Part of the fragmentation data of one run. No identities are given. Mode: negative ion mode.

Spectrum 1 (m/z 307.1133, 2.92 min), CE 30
87.9242: 8, 101.9510: 15, 102.9483: 7, 129.0065: 7, 141.9598: 8, 145.9411: 16
160.8424: 15, 214.9267: 100, 229.1359: 41, 243.9079: 7, 260.9335: 38, 279.8778: 9

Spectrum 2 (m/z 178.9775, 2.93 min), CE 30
90.9971: 67, 104.9271: 5, 134.9873: 100, 178.9774: 11

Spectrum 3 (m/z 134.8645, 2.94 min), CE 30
90.9233: 4, 90.9970: 13, 134.8647: 100

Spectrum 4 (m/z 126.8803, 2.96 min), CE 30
62.0777: 5, 78.9420: 6, 104.8472: 5, 126.8801: 100

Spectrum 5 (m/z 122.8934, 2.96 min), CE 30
59.0898: 9, 65.9882: 9, 78.9970: 75, 87.9244: 19, 94.9921: 20, 95.0128: 17
105.9352: 12, 112.1514: 9, 122.8932: 100

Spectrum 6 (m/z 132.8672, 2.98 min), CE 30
52.6078: 1, 53.4488: 1, 54.8218: 1, 56.1785: 2, 60.2337: 1, 66.5903: 1
74.3192: 2, 74.4796: 2, 92.6281: 2, 117.2313: 2, 122.3544: 2, 132.8671: 100

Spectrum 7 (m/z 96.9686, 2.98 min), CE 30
78.9579: 100, 79.9561: 6

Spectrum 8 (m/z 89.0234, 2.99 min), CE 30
56.5703: 2, 57.4891: 3, 57.6031: 3, 71.0127: 4, 79.6787: 2, 89.0234: 100

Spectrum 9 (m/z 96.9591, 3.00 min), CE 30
78.9579: 100, 79.9563: 5, 96.9591: 99

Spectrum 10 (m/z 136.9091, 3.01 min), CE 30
87.9242: 6, 92.9190: 100, 93.0336: 26

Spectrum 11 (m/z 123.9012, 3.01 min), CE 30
78.9972: 13, 87.9243: 100, 105.9351: 24, 123.9011: 24

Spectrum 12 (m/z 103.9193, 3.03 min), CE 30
52.9303: 3, 57.2334: 3, 57.2637: 3, 87.9241: 7, 89.1550: 3, 92.6261: 4
95.7560: 3, 103.9193: 100

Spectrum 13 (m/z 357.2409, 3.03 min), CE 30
90.8872: 3, 100.9666: 3, 125.0964: 52, 164.9406: 4, 164.9702: 7, 186.1136: 100
203.0987: 4, 341.3350: 5

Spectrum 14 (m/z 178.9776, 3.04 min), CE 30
90.9970: 73, 104.9272: 5, 134.9872: 100, 178.9780: 10

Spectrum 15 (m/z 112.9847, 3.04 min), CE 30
68.9946: 100, 112.9847: 3

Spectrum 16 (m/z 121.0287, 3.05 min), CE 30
52.9988: 3, 54.8951: 2, 61.9871: 4, 93.0338: 6, 121.0287: 100

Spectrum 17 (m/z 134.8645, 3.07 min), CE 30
59.9445: 1, 90.9237: 3, 90.9970: 13, 91.9221: 2, 92.0239: 2, 134.8647: 100

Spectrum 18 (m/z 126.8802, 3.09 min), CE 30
55.8393: 5, 56.8002: 4, 78.9864: 5, 97.9619: 4, 117.7102: 5, 126.8803: 100

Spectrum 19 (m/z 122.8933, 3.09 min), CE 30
78.9971: 100, 87.1069: 11, 87.9241: 27, 94.9920: 14, 122.8933: 88

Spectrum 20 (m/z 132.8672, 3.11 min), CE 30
64.9768: 1, 72.9336: 2, 106.0557: 2, 132.8671: 100

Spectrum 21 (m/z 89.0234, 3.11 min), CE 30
50.1311: 3, 51.5032: 2, 53.1314: 3, 64.0764: 3, 68.5860: 3, 70.0104: 3
77.7472: 3, 89.0234: 100

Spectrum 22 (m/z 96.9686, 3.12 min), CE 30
78.9579: 100, 79.9563: 5

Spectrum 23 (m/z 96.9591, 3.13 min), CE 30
78.9579: 87, 79.9563: 5, 96.9591: 100

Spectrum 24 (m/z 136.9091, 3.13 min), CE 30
92.9190: 100, 93.0337: 31

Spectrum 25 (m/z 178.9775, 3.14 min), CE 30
90.9971: 75, 104.9269: 4, 134.9874: 100, 178.9775: 7

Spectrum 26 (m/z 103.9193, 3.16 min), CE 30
55.0833: 3, 87.9243: 6, 97.0950: 4, 103.9193: 100

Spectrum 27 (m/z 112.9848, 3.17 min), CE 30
68.9946: 100

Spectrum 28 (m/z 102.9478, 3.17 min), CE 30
57.0332: 16, 87.9242: 100, 91.6095: 12, 96.3911: 14

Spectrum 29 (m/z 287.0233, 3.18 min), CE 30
71.9180: 6, 96.0506: 6, 103.9187: 8, 120.0991: 7, 121.0875: 7, 125.8724: 6
164.9570: 12, 181.1225: 7, 241.0178: 10, 243.0332: 100

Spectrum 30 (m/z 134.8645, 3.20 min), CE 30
90.9235: 2, 90.9971: 13, 91.9218: 3, 107.0129: 1, 117.1216: 2, 134.8647: 100

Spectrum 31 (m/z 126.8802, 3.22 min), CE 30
51.8021: 5, 53.1507: 4, 59.9382: 6, 60.2760: 5, 65.3948: 5, 67.1872: 5
71.3474: 5, 73.6626: 5, 75.4856: 5, 77.5040: 5, 83.4066: 6, 85.5323: 6
116.8899: 7, 126.8805: 100

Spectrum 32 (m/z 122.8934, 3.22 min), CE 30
78.9969: 100, 94.9922: 13, 95.0129: 14, 105.9353: 13, 122.8933: 83

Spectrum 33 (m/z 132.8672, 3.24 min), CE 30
73.6165: 2, 115.0028: 2, 132.8672: 100

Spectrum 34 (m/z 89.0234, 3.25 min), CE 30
59.0126: 3, 59.0893: 3, 71.0126: 3, 71.0623: 3, 85.0987: 3, 89.0234: 100

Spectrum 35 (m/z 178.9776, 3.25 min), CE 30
90.9970: 65, 104.9268: 4, 134.9872: 100, 178.9775: 10

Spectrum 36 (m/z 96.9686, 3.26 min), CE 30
78.9580: 100, 79.9563: 6

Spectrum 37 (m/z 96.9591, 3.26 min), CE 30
78.9579: 87, 79.9563: 7, 96.9591: 100

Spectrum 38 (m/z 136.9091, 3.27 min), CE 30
92.9190: 100, 93.0336: 23, 108.0207: 4

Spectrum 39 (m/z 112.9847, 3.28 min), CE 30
68.9946: 100, 112.9845: 3

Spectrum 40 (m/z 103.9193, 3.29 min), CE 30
52.8274: 3, 85.5892: 3, 87.9242: 7, 93.7458: 3, 103.9193: 100

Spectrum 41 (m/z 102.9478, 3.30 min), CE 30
57.0333: 15, 59.0125: 16, 64.9538: 13, 87.9242: 100

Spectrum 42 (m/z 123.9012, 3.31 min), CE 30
65.9293: 14, 78.9971: 17, 87.9242: 100, 90.0947: 15, 105.9351: 22, 123.9015: 60

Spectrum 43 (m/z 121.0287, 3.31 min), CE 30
61.9870: 4, 91.9241: 4, 93.0333: 15, 111.1058: 4, 121.0287: 100

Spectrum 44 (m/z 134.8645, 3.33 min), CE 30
90.9233: 3, 90.9969: 10, 91.9220: 2, 134.8647: 100

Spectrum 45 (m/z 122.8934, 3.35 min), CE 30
78.9933: 12, 78.9971: 78, 87.9244: 18, 94.9920: 19, 122.8936: 100

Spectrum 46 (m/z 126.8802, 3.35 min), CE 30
50.0964: 4, 53.1242: 5, 58.2357: 5, 93.9845: 6, 94.3762: 6, 100.8036: 5
124.7051: 6, 126.8805: 100

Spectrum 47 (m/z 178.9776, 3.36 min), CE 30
90.9971: 72, 104.9271: 4, 134.9873: 100, 178.9778: 10

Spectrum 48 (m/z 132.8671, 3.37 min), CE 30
54.9580: 1, 68.9945: 15, 69.9745: 2, 112.9850: 7, 115.0028: 2, 132.8672: 100

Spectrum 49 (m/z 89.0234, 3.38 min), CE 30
65.8349: 3, 66.9839: 3, 73.6123: 2, 75.5979: 3, 89.0234: 100

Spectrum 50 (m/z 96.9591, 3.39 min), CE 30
78.9579: 78, 79.9562: 5, 96.9591: 100

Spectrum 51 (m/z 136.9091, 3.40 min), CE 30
80.0366: 4, 87.9240: 4, 92.9189: 100, 93.0336: 29, 108.0204: 3

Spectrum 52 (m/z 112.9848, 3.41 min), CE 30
68.9946: 100, 112.9846: 4

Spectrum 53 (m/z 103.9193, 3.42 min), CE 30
69.9791: 3, 70.0014: 3, 77.0173: 3, 87.9243: 5, 103.9194: 100

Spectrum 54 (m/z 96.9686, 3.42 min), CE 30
78.9579: 100, 79.9561: 7

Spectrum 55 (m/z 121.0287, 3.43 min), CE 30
60.0384: 2, 70.0307: 3, 89.9990: 3, 93.0335: 5, 107.0580: 4, 121.0286: 100

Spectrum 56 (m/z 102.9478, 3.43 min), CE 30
54.0593: 11, 87.9243: 100, 98.1002: 15

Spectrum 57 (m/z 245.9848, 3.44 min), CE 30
61.9872: 100, 164.9829: 4, 182.9538: 4

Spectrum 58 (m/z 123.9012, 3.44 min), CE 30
59.0818: 14, 78.9972: 17, 87.9242: 100, 89.0915: 16, 105.9347: 17

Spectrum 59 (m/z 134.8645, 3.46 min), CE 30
90.9235: 2, 90.9971: 8, 134.8646: 100

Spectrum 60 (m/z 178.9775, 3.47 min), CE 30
90.9971: 74, 104.9270: 5, 134.9874: 100, 178.9778: 11

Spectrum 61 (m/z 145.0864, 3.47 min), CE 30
85.9287: 12, 99.0806: 100, 100.9526: 10, 101.9511: 29, 102.9224: 36, 145.0865: 40

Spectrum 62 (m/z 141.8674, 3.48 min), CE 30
117.0689: 5, 123.9014: 29, 141.8676: 100

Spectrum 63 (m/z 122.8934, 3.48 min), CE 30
78.9969: 79, 87.9240: 25, 94.9920: 30, 95.0126: 20, 116.9165: 11, 122.8935: 100

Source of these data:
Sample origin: Homo sapiens
Mass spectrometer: Thermo Q Exactive Orbitrap
Time: 24 h
Strain: T24 bladder cancer cell line
Treatment: normoxia (control)
Method: negative mode, reversed phase
Material: cultured cells
Sample: sample source: T24 cells
Project: Multilevel Plasticity and Altered Glycosylation Drive Aggressiveness in Hypoxic and Glucose-Deprived Bladder Cancer Cells
